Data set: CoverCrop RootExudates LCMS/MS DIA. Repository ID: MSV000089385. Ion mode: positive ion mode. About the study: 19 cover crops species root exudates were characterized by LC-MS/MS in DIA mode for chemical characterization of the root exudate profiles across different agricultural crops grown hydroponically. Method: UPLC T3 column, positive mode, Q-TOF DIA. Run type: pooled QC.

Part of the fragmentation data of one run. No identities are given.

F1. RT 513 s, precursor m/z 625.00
{"data": [[84.9601, 191], [200.2013, 999], [201.0466, 179], [201.2051, 140], [279.0943, 208], [305.1103, 303], [311.1270, 546], [423.2000, 150], [599.2650, 208], [621.4200, 234]]}

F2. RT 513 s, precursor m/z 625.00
{"data": [[84.9601, 96], [88.0760, 104], [102.0916, 101], [200.2014, 999], [201.0471, 90], [201.2047, 134], [279.0942, 105], [305.1101, 116], [311.1270, 234], [621.4183, 106]]}

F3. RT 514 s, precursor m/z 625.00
{"data": [[84.9602, 64], [88.0759, 113], [102.0916, 103], [200.2014, 999], [201.2050, 136], [279.0941, 56], [305.1104, 59], [311.1273, 120], [330.3371, 58], [429.1898, 70]]}

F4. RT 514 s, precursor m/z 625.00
{"data": [[84.9600, 44], [88.0760, 123], [102.0917, 109], [116.1074, 39], [200.2014, 999], [201.2048, 146], [279.0943, 38], [311.1273, 69], [330.3373, 110], [429.1895, 66]]}

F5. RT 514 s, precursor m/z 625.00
{"data": [[84.9600, 41], [88.0762, 134], [102.0919, 112], [116.1075, 41], [200.2018, 999], [201.2050, 153], [311.1277, 44], [330.3375, 183], [423.1999, 56], [429.1892, 62]]}

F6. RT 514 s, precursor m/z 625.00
{"data": [[84.9601, 41], [88.0759, 130], [102.0917, 112], [116.1074, 44], [200.2016, 999], [201.2047, 148], [330.3371, 259], [331.3401, 48], [423.1993, 86], [429.1888, 58]]}

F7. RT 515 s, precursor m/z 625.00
{"data": [[84.9600, 42], [88.0760, 129], [102.0916, 114], [200.2014, 999], [201.2046, 142], [279.0944, 40], [330.3371, 318], [331.3409, 68], [423.1991, 128], [429.1886, 53]]}

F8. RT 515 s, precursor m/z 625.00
{"data": [[84.9602, 54], [88.0757, 117], [102.0918, 109], [200.2012, 999], [201.0467, 41], [201.2047, 140], [330.3368, 372], [331.3405, 80], [423.1996, 198], [429.1891, 56]]}

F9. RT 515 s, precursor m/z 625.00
{"data": [[84.9599, 76], [88.0761, 120], [102.0920, 113], [200.2014, 999], [201.0475, 67], [201.2044, 129], [279.0937, 69], [330.3370, 430], [331.3404, 90], [423.1995, 299]]}

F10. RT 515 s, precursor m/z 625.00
{"data": [[84.9601, 139], [88.0760, 125], [102.0919, 96], [200.2015, 999], [201.0471, 114], [201.2044, 134], [279.0944, 112], [330.3372, 501], [331.3410, 100], [423.1998, 488]]}

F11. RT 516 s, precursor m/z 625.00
{"data": [[84.9598, 255], [200.2013, 999], [201.0473, 189], [279.0938, 209], [322.3110, 197], [330.3368, 576], [339.1929, 183], [423.2000, 706], [424.2041, 141], [429.1894, 126]]}

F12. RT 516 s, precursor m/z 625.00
{"data": [[84.9599, 478], [200.2016, 941], [201.0472, 457], [279.0933, 398], [321.2410, 209], [322.3112, 593], [330.3368, 650], [339.1942, 380], [423.1997, 999], [496.2653, 255]]}

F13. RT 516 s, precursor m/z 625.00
{"data": [[84.9602, 748], [200.2011, 651], [201.0466, 563], [279.0940, 676], [322.3107, 999], [330.3365, 493], [339.1918, 504], [423.1999, 897], [496.2628, 380], [509.2379, 365]]}

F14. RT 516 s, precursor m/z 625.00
{"data": [[84.9602, 620], [201.0470, 560], [279.0940, 557], [286.3118, 271], [322.3117, 999], [339.1924, 464], [423.2000, 492], [429.1900, 400], [496.2642, 361], [509.2370, 293]]}

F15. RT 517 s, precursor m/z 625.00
{"data": [[84.9602, 991], [201.0466, 717], [279.0936, 819], [319.2242, 343], [321.2398, 395], [322.3107, 999], [339.1930, 496], [429.1889, 668], [496.2642, 382], [509.2372, 424]]}

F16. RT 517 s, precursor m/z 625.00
{"data": [[84.9599, 999], [100.0758, 383], [201.0472, 835], [279.0940, 855], [319.2250, 430], [321.2411, 461], [322.3112, 815], [339.1912, 381], [429.1896, 843], [509.2373, 442]]}

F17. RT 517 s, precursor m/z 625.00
{"data": [[84.9602, 999], [201.0469, 839], [279.0939, 812], [319.2250, 446], [321.2413, 458], [322.3111, 413], [343.1317, 441], [425.2160, 382], [429.1887, 816], [518.2770, 515]]}

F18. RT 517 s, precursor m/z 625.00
{"data": [[84.9599, 999], [201.0470, 810], [279.0941, 916], [319.2263, 418], [321.2412, 503], [333.2034, 335], [343.1321, 611], [425.2146, 350], [429.1891, 716], [518.2781, 682]]}

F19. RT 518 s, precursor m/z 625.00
{"data": [[84.9599, 999], [201.0470, 727], [279.0939, 860], [319.2246, 393], [321.2404, 469], [343.1312, 658], [429.1874, 584], [430.2235, 376], [518.2772, 749], [518.7786, 420]]}

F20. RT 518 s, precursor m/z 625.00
{"data": [[84.9599, 999], [100.0763, 373], [201.0467, 920], [279.0943, 970], [319.2243, 441], [321.2406, 447], [343.1312, 743], [425.2152, 392], [429.1892, 449], [518.2772, 692]]}

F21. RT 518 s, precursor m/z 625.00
{"data": [[84.9599, 999], [201.0462, 930], [279.0938, 914], [319.2248, 433], [321.2398, 476], [323.1631, 541], [343.1323, 836], [423.2003, 399], [425.2135, 517], [518.2765, 580]]}

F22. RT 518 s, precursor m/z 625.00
{"data": [[84.9602, 994], [201.0468, 999], [279.0940, 969], [319.2247, 420], [321.2395, 446], [323.1622, 907], [343.1313, 879], [423.2000, 533], [425.2163, 568], [540.2896, 486]]}

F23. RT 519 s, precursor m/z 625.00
{"data": [[84.9599, 659], [201.0469, 486], [279.0938, 580], [321.2393, 263], [323.1621, 999], [343.1320, 534], [423.1986, 426], [425.2147, 336], [540.2897, 437], [540.7930, 253]]}

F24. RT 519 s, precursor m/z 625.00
{"data": [[84.9598, 434], [201.0464, 340], [279.0934, 388], [323.1618, 999], [343.1312, 375], [423.1993, 370], [425.2142, 225], [452.2370, 214], [540.2899, 338], [540.7934, 225]]}

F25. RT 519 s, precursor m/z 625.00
{"data": [[84.9600, 341], [201.0463, 287], [279.0938, 329], [323.1622, 999], [324.1660, 203], [343.1320, 324], [423.1990, 345], [452.2371, 219], [540.2906, 289], [540.7912, 174]]}

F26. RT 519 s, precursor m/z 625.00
{"data": [[84.9597, 309], [201.0470, 269], [279.0949, 282], [323.1618, 999], [324.1662, 174], [343.1317, 273], [423.1981, 294], [452.2375, 192], [511.2513, 261], [540.2881, 191]]}

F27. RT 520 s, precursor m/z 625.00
{"data": [[84.9601, 295], [201.0464, 260], [279.0937, 306], [323.1619, 999], [324.1651, 170], [343.1315, 281], [423.1983, 354], [429.1888, 160], [452.2381, 163], [511.2513, 366]]}

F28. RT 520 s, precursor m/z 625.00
{"data": [[84.9599, 379], [201.0468, 336], [279.0936, 334], [323.1618, 999], [343.1314, 349], [359.2397, 166], [423.1982, 412], [429.1885, 202], [511.2509, 627], [562.3022, 250]]}

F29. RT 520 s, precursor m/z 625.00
{"data": [[84.9601, 452], [201.0468, 408], [279.0935, 400], [323.1621, 933], [343.1319, 456], [423.1990, 607], [429.1899, 245], [474.2503, 260], [511.2519, 999], [562.3028, 406]]}

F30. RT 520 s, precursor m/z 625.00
{"data": [[84.9599, 426], [201.0470, 363], [279.0945, 393], [323.1617, 591], [343.1321, 450], [423.1997, 595], [474.2503, 331], [511.2518, 999], [512.2563, 231], [562.3029, 391]]}

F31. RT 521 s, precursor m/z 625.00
{"data": [[84.9598, 413], [201.0461, 343], [279.0924, 400], [323.1616, 305], [343.1314, 403], [423.1989, 534], [474.2503, 389], [511.2522, 999], [512.2552, 237], [562.3033, 349]]}

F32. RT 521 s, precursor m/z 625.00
{"data": [[84.9603, 492], [201.0471, 328], [279.0944, 365], [337.1150, 215], [343.1315, 398], [423.1996, 592], [474.2509, 455], [511.2517, 999], [512.2563, 232], [562.3036, 214]]}

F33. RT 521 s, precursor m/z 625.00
{"data": [[84.9598, 388], [201.0465, 294], [279.0940, 313], [337.1158, 203], [343.1322, 405], [423.2006, 470], [474.2514, 345], [511.2517, 999], [512.2549, 223], [584.3153, 223]]}

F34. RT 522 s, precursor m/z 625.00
{"data": [[84.9601, 460], [201.0469, 418], [279.0941, 407], [337.1143, 202], [343.1315, 414], [423.1988, 386], [474.2511, 303], [511.2512, 999], [512.2548, 246], [584.3150, 266]]}

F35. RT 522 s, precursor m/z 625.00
{"data": [[84.9602, 441], [201.0464, 348], [279.0940, 391], [298.3473, 244], [343.1325, 371], [423.1982, 334], [496.2630, 319], [511.2517, 999], [512.2549, 213], [584.3143, 307]]}

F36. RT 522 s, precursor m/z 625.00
{"data": [[84.9599, 503], [201.0471, 406], [279.0937, 462], [298.3471, 516], [343.1315, 401], [423.1993, 262], [496.2638, 544], [496.7645, 273], [511.2514, 999], [584.3151, 253]]}

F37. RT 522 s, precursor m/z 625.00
{"data": [[84.9600, 539], [201.0466, 408], [279.0937, 456], [298.3472, 740], [319.2253, 245], [343.1317, 334], [496.2629, 667], [496.7660, 314], [511.2513, 999], [512.2551, 240]]}

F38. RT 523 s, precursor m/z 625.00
{"data": [[84.9598, 536], [201.0465, 425], [279.0940, 463], [298.3473, 858], [319.2247, 251], [343.1315, 257], [496.2636, 750], [496.7663, 386], [511.2520, 999], [606.3292, 287]]}

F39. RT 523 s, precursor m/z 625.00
{"data": [[84.9601, 999], [98.9622, 180], [100.0763, 261], [201.0475, 260], [279.0941, 333], [298.3470, 482], [496.2651, 426], [496.7683, 209], [511.2520, 546], [606.3323, 190]]}

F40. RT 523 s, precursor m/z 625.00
{"data": [[84.9599, 542], [201.0468, 456], [279.0940, 506], [298.3476, 507], [319.2254, 272], [496.2637, 371], [511.2518, 999], [512.2554, 222], [518.2775, 374], [606.3297, 314]]}

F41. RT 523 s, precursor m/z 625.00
{"data": [[84.9601, 498], [201.0461, 402], [279.0932, 430], [298.3469, 337], [319.2248, 233], [321.2400, 220], [496.2637, 234], [511.2510, 999], [518.2768, 508], [518.7781, 279]]}

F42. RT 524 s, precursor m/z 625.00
{"data": [[84.9599, 443], [201.0468, 402], [279.0944, 406], [298.3491, 200], [319.2256, 186], [423.1987, 220], [511.2519, 999], [512.2567, 199], [518.2778, 658], [518.7785, 322]]}

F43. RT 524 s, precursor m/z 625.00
{"data": [[84.9603, 523], [201.0469, 399], [279.0937, 379], [319.2251, 236], [321.2402, 210], [423.1996, 231], [511.2525, 999], [512.2553, 227], [518.2766, 715], [518.7783, 329]]}

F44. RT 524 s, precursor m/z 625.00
{"data": [[84.9599, 570], [100.0768, 247], [201.0473, 504], [279.0945, 537], [319.2251, 279], [334.1536, 294], [511.2513, 999], [512.2546, 232], [518.2770, 766], [518.7791, 454]]}

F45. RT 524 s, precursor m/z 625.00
{"data": [[84.9603, 714], [201.0473, 561], [279.0939, 649], [319.2254, 305], [321.2411, 310], [334.1560, 368], [511.2527, 999], [518.2769, 800], [518.7785, 410], [540.2910, 481]]}

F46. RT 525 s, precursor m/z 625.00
{"data": [[84.9599, 983], [201.0466, 799], [279.0944, 826], [319.2252, 427], [321.2401, 503], [334.1540, 490], [511.2510, 999], [518.2777, 752], [540.2902, 996], [540.7907, 539]]}

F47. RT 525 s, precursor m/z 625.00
{"data": [[84.9600, 681], [201.0463, 588], [279.0932, 532], [319.2247, 398], [321.2410, 325], [334.1555, 271], [511.2517, 575], [518.2770, 367], [540.2897, 999], [540.7929, 580]]}

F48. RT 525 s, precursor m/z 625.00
{"data": [[84.9598, 668], [100.0764, 269], [201.0469, 553], [279.0937, 618], [319.2242, 309], [321.2404, 285], [511.2513, 396], [540.2898, 999], [540.7915, 531], [541.2939, 197]]}

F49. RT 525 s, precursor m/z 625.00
{"data": [[84.9603, 641], [100.0766, 226], [201.0466, 492], [249.1861, 477], [279.0937, 496], [319.2258, 324], [321.2418, 298], [511.2510, 416], [540.2902, 999], [540.7899, 507]]}

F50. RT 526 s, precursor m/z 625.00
{"data": [[84.9601, 754], [201.0469, 622], [249.1851, 999], [279.0933, 621], [319.2251, 378], [321.2414, 369], [511.2517, 607], [540.2897, 830], [540.7914, 508], [562.3046, 443]]}

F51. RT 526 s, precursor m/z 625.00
{"data": [[84.9600, 394], [187.1122, 268], [201.0470, 286], [249.1855, 999], [276.1598, 196], [279.0934, 327], [511.2522, 382], [540.2900, 298], [562.3030, 387], [562.8054, 230]]}

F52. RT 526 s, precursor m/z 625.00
{"data": [[84.9597, 217], [187.1120, 189], [201.0463, 184], [233.1541, 169], [249.1854, 999], [276.1599, 158], [279.0938, 223], [511.2520, 261], [562.3029, 280], [562.8042, 164]]}

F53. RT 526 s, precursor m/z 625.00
{"data": [[84.9600, 182], [201.0466, 149], [233.1540, 186], [249.1852, 999], [250.1894, 162], [276.1595, 171], [279.0940, 165], [511.2513, 180], [562.3025, 251], [562.8047, 145]]}

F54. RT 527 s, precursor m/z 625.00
{"data": [[84.9598, 144], [201.0466, 115], [233.1541, 193], [249.1851, 999], [250.1890, 160], [276.1599, 173], [279.0934, 126], [321.1817, 129], [511.2500, 139], [562.3027, 203]]}

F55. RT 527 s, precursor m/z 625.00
{"data": [[84.9600, 135], [201.0468, 112], [233.1544, 185], [249.1852, 999], [250.1885, 169], [276.1600, 182], [279.0932, 125], [321.1818, 151], [511.2513, 108], [562.3018, 159]]}

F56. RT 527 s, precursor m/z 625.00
{"data": [[84.9601, 152], [201.0470, 130], [233.1545, 186], [249.1854, 999], [250.1886, 165], [276.1602, 175], [279.0940, 147], [321.1832, 225], [562.3044, 117], [584.3159, 142]]}

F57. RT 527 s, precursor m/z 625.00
{"data": [[84.9598, 208], [201.0469, 191], [233.1546, 190], [249.1853, 999], [250.1897, 183], [269.1909, 304], [279.0934, 188], [321.1830, 309], [584.3158, 241], [584.8175, 158]]}

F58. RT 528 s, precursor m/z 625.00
{"data": [[84.9600, 321], [201.0471, 275], [249.1855, 999], [269.1908, 778], [279.0938, 270], [321.1830, 456], [337.1780, 374], [343.1319, 270], [584.3163, 408], [584.8183, 237]]}

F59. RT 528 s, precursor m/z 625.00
{"data": [[84.9600, 282], [201.0462, 273], [249.1852, 571], [269.1906, 999], [279.0933, 290], [297.1856, 243], [321.1829, 374], [337.1778, 498], [343.1317, 278], [584.3149, 338]]}

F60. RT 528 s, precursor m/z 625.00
{"data": [[84.9598, 221], [201.0464, 189], [249.1848, 240], [269.1906, 999], [279.0932, 180], [297.1858, 221], [321.1837, 225], [337.1772, 469], [343.1313, 228], [584.3167, 207]]}

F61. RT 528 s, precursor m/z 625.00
{"data": [[84.9600, 221], [201.0467, 174], [269.1905, 999], [270.1941, 178], [279.0938, 202], [297.1850, 234], [319.2245, 162], [337.1779, 506], [343.1320, 210], [606.3285, 187]]}

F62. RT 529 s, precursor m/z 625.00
{"data": [[84.9599, 247], [201.0464, 208], [269.1906, 999], [270.1931, 175], [279.0940, 253], [297.1858, 235], [337.1779, 521], [343.1314, 237], [511.2507, 203], [606.3289, 240]]}

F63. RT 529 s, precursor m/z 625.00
{"data": [[84.9598, 321], [201.0470, 278], [269.1910, 999], [279.0936, 304], [297.1856, 267], [319.2248, 234], [337.1783, 507], [343.1317, 233], [511.2519, 370], [606.3287, 298]]}

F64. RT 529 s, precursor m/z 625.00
{"data": [[84.9600, 463], [201.0466, 474], [269.1906, 999], [279.0938, 450], [297.1852, 259], [319.2247, 394], [337.1763, 482], [343.1310, 306], [511.2512, 635], [606.3282, 338]]}

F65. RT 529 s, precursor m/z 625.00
{"data": [[84.9598, 627], [201.0471, 610], [269.1904, 900], [279.0934, 669], [319.2248, 542], [327.1575, 386], [337.1781, 426], [343.1322, 313], [511.2513, 999], [606.3281, 371]]}

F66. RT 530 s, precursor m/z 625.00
{"data": [[84.9601, 546], [201.0464, 426], [269.1910, 373], [279.0941, 520], [319.2248, 453], [321.2395, 233], [327.1573, 454], [337.1789, 211], [343.1327, 244], [511.2515, 999]]}

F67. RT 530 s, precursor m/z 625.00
{"data": [[84.9602, 561], [100.0763, 215], [201.0467, 525], [269.1926, 187], [279.0937, 471], [319.2251, 447], [321.2408, 229], [327.1571, 571], [511.2505, 999], [512.2543, 209]]}

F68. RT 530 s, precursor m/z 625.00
{"data": [[84.9600, 573], [98.9622, 168], [100.0761, 186], [201.0468, 447], [279.0941, 466], [319.2253, 427], [321.2403, 257], [327.1564, 561], [511.2518, 999], [512.2559, 229]]}

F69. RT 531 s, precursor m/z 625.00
{"data": [[84.9599, 623], [98.9629, 185], [100.0764, 248], [201.0463, 516], [279.0940, 587], [319.2244, 510], [321.2408, 275], [327.1571, 680], [511.2516, 999], [512.2550, 201]]}

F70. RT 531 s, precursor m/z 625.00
{"data": [[84.9602, 737], [98.9615, 212], [100.0759, 299], [201.0468, 599], [279.0936, 652], [301.0766, 220], [319.2252, 572], [321.2403, 394], [327.1566, 678], [511.2509, 999]]}

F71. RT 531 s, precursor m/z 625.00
{"data": [[84.9602, 768], [98.9619, 213], [100.0759, 301], [201.0467, 629], [279.0937, 731], [301.0767, 255], [319.2247, 548], [321.2411, 390], [327.1566, 514], [511.2516, 999]]}

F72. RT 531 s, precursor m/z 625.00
{"data": [[84.9602, 887], [98.9613, 249], [100.0763, 350], [201.0470, 746], [279.0943, 810], [301.0760, 282], [319.2260, 621], [321.2410, 489], [327.1569, 473], [511.2526, 999]]}

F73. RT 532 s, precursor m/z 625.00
{"data": [[84.9599, 853], [100.0762, 305], [201.0471, 661], [279.0936, 696], [319.2255, 610], [321.2409, 434], [327.1567, 430], [387.2703, 301], [511.2509, 999], [512.2543, 231]]}

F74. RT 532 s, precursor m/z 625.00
{"data": [[84.9599, 654], [100.0759, 226], [201.0471, 508], [279.0937, 577], [319.2252, 471], [321.2401, 309], [327.1570, 400], [387.2711, 292], [511.2520, 999], [512.2552, 220]]}

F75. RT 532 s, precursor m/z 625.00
{"data": [[84.9602, 510], [100.0760, 169], [201.0473, 458], [279.0938, 488], [319.2255, 381], [321.2404, 331], [327.1571, 531], [387.2713, 277], [511.2518, 999], [512.2557, 216]]}

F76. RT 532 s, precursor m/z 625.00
{"data": [[84.9598, 542], [201.0472, 431], [279.0937, 487], [319.2249, 424], [321.2415, 299], [327.1563, 619], [387.2725, 270], [437.2150, 270], [511.2515, 999], [512.2553, 252]]}

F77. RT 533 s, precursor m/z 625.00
{"data": [[84.9599, 505], [100.0763, 210], [201.0470, 423], [279.0938, 464], [283.2631, 456], [319.2241, 426], [321.2404, 262], [327.1571, 838], [437.2146, 304], [511.2513, 999]]}

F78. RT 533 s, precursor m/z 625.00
{"data": [[84.9598, 324], [201.0468, 308], [279.0931, 327], [283.2635, 999], [319.2238, 288], [321.2401, 190], [327.1565, 657], [402.3584, 210], [437.2150, 291], [511.2519, 607]]}

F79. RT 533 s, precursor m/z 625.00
{"data": [[84.9602, 182], [201.0466, 142], [279.0940, 164], [283.2634, 999], [284.2671, 189], [319.2243, 143], [327.1573, 336], [402.3578, 231], [437.2159, 135], [511.2515, 245]]}

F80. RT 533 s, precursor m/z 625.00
{"data": [[84.9600, 94], [201.0470, 79], [279.0942, 80], [283.2636, 999], [284.2672, 190], [319.2252, 80], [327.1573, 190], [402.3583, 221], [437.2151, 80], [511.2520, 124]]}

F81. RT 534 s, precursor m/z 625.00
{"data": [[84.9598, 69], [201.0464, 59], [279.0930, 54], [283.2636, 999], [284.2671, 191], [319.2248, 65], [327.1574, 137], [402.3583, 242], [403.3612, 58], [511.2525, 79]]}

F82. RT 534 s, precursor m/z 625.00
{"data": [[84.9602, 69], [201.0467, 58], [279.0942, 58], [283.2638, 999], [284.2676, 183], [319.2247, 52], [327.1573, 113], [402.3587, 239], [403.3620, 57], [511.2516, 75]]}

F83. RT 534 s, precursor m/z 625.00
{"data": [[84.9604, 76], [201.0468, 62], [279.0946, 70], [283.2640, 999], [284.2674, 181], [319.2249, 68], [327.1570, 105], [402.3582, 233], [403.3618, 55], [511.2522, 88]]}

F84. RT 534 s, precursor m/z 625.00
{"data": [[84.9600, 107], [201.0472, 86], [279.0942, 87], [283.2635, 999], [284.2668, 199], [319.2245, 97], [327.1575, 117], [402.3581, 237], [437.2141, 53], [511.2517, 131]]}

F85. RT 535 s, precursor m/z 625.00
{"data": [[84.9599, 163], [201.0469, 158], [270.3163, 108], [279.0937, 167], [283.2636, 999], [284.2671, 192], [319.2245, 149], [327.1573, 131], [402.3584, 266], [511.2518, 197]]}

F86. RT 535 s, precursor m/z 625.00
{"data": [[84.9599, 258], [201.0463, 223], [270.3161, 254], [279.0936, 266], [283.2637, 999], [284.2661, 159], [319.2249, 257], [327.1568, 136], [402.3583, 232], [511.2523, 335]]}

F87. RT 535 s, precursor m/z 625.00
{"data": [[84.9602, 555], [201.0466, 447], [270.3167, 600], [279.0939, 506], [283.2634, 999], [319.2252, 495], [321.2405, 269], [367.1533, 311], [431.3000, 245], [511.2519, 687]]}

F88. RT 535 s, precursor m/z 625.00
{"data": [[84.9602, 870], [201.0468, 702], [270.3166, 999], [279.0943, 720], [283.2634, 742], [319.2247, 767], [321.2390, 385], [367.1533, 436], [431.2962, 383], [511.2516, 879]]}

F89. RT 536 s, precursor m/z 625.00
{"data": [[84.9601, 875], [201.0469, 749], [270.3161, 999], [279.0934, 855], [283.2634, 421], [319.2247, 785], [321.2399, 410], [367.1531, 460], [431.2990, 434], [511.2507, 769]]}

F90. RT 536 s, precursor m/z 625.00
{"data": [[84.9601, 999], [201.0471, 889], [270.3161, 890], [279.0943, 996], [283.2642, 388], [319.2253, 830], [321.2406, 452], [327.0793, 497], [367.1538, 407], [511.2519, 841]]}

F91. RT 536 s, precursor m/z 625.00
{"data": [[84.9603, 999], [100.0763, 372], [201.0470, 851], [270.3166, 711], [279.0941, 911], [319.2251, 873], [321.2414, 458], [327.0790, 419], [337.1790, 382], [511.2516, 677]]}

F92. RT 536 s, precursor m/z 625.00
{"data": [[84.9602, 999], [201.0467, 840], [270.3162, 476], [279.0940, 932], [301.0758, 366], [319.2248, 885], [321.2405, 410], [327.0792, 397], [337.1776, 803], [511.2525, 739]]}

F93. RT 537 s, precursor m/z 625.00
{"data": [[84.9596, 490], [100.0761, 196], [201.0463, 415], [279.0939, 418], [301.0768, 183], [319.2251, 424], [321.2403, 228], [337.1782, 999], [338.1811, 199], [511.2520, 303]]}

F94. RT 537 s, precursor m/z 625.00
{"data": [[84.9597, 140], [201.0469, 177], [279.0928, 167], [285.1850, 69], [301.0765, 68], [319.2252, 132], [337.1775, 999], [338.1809, 202], [439.2298, 97], [511.2514, 74]]}

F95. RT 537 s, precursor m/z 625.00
{"data": [[84.9599, 91], [189.0915, 60], [201.0464, 87], [279.0939, 93], [285.1856, 75], [319.2251, 90], [332.3317, 57], [337.1775, 999], [338.1808, 209], [439.2310, 122]]}

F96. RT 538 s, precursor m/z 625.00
{"data": [[84.9597, 71], [189.0915, 60], [201.0464, 57], [279.0939, 66], [285.1854, 68], [319.2249, 65], [332.3316, 125], [337.1778, 999], [338.1812, 199], [439.2305, 156]]}

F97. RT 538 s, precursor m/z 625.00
{"data": [[84.9600, 74], [91.0547, 75], [240.2689, 86], [279.0935, 67], [285.1854, 70], [319.2245, 63], [332.3316, 230], [337.1775, 999], [338.1808, 198], [439.2296, 193]]}

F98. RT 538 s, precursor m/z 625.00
{"data": [[84.9598, 69], [91.0546, 112], [240.2692, 137], [285.1854, 70], [319.2253, 69], [332.3313, 343], [333.3345, 77], [337.1773, 999], [338.1810, 201], [439.2301, 271]]}

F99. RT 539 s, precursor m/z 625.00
{"data": [[84.9596, 80], [91.0543, 152], [240.2688, 183], [279.0936, 78], [284.3315, 78], [332.3316, 455], [333.3353, 110], [337.1776, 999], [338.1812, 199], [439.2301, 369]]}

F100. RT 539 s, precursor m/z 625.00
{"data": [[84.9601, 111], [91.0544, 173], [240.2687, 235], [284.3315, 200], [332.3314, 576], [333.3347, 134], [337.1776, 999], [338.1806, 184], [439.2303, 512], [440.2339, 110]]}
